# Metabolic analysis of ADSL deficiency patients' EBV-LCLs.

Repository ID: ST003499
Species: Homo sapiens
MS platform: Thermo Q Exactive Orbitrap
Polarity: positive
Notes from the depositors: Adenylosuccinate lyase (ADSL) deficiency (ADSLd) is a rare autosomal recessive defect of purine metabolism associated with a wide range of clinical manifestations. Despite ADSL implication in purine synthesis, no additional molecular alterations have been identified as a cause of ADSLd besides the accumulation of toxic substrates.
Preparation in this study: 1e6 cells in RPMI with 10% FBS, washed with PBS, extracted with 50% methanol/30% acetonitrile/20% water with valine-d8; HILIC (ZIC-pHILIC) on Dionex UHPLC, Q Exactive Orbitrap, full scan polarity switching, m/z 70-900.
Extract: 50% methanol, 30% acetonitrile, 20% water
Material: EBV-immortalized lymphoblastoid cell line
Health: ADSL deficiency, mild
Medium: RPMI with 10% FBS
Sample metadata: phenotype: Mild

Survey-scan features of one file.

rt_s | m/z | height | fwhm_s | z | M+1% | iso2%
455 | 218.102 | 9.8e4 | 9 | - | - | -
456 | 163.110 | 9.4e5 | 23 | - | - | -
456 | 102.091 | 5.7e5 | 18 | - | - | -
456 | 105.042 | 4.2e5 | 18 | - | - | -
456 | 207.159 | 2.9e5 | 28 | - | - | -
456 | 273.167 | 2.5e5 | 11 | - | - | -
456 | 191.093 | 1.9e5 | 61 | - | - | -
456 | 206.140 | 1.6e5 | 86 | - | - | -
456 | 203.015 | 1.2e5 | 8 | - | - | -
457 | 162.092 | 7.5e5 | 11 | - | - | -
457 | 162.124 | 6.1e5 | 13 | - | - | -
457 | 162.168 | 5.1e5 | 15 | - | - | -
457 | 271.166 | 2.3e5 | 86 | - | - | -
457 | 350.326 | 2.2e5 | 119 | - | - | -
457 | 107.070 | 1.4e5 | 6 | - | - | -
457 | 610.184 | 1.3e5 | 81 | - | - | -
457 | 179.128 | 1.1e5 | 24 | - | - | -
457 | 224.186 | 1.0e5 | 23 | - | - | -
457 | 181.122 | 9.7e4 | 62 | - | - | -
457 | 248.150 | 9.1e4 | 63 | - | - | -
459 | 162.131 | 4.7e5 | 8 | - | - | -
459 | 162.147 | 1.5e5 | 13 | - | - | -
459 | 295.166 | 1.4e5 | 65 | - | - | -
459 | 232.127 | 1.3e5 | 15 | - | - | -
459 | 180.102 | 1.2e5 | 98 | - | - | -
459 | 115.075 | 1.1e5 | 8 | - | - | -
460 | 162.170 | 4.1e5 | 5 | - | - | -
460 | 215.175 | 1.1e5 | 20 | - | - | -
461 | 140.011 | 3.1e5 | 128 | - | - | -
461 | 161.092 | 2.0e5 | 38 | - | - | -
461 | 172.133 | 1.0e5 | 119 | - | - | -
461 | 214.117 | 9.2e4 | 10 | - | - | -
461 | 223.169 | 8.9e4 | 18 | - | - | -
462 | 279.159 | 3.0e5 | 180 | - | - | -
462 | 380.337 | 1.8e5 | 168 | - | - | -
462 | 191.082 | 1.0e5 | 51 | - | - | -
462 | 170.129 | 9.7e4 | 9 | - | - | -
464 | 111.067 | 3.6e5 | 138 | - | - | -
464 | 309.204 | 1.3e5 | 22 | - | - | -
464 | 290.161 | 1.3e5 | 100 | - | - | -
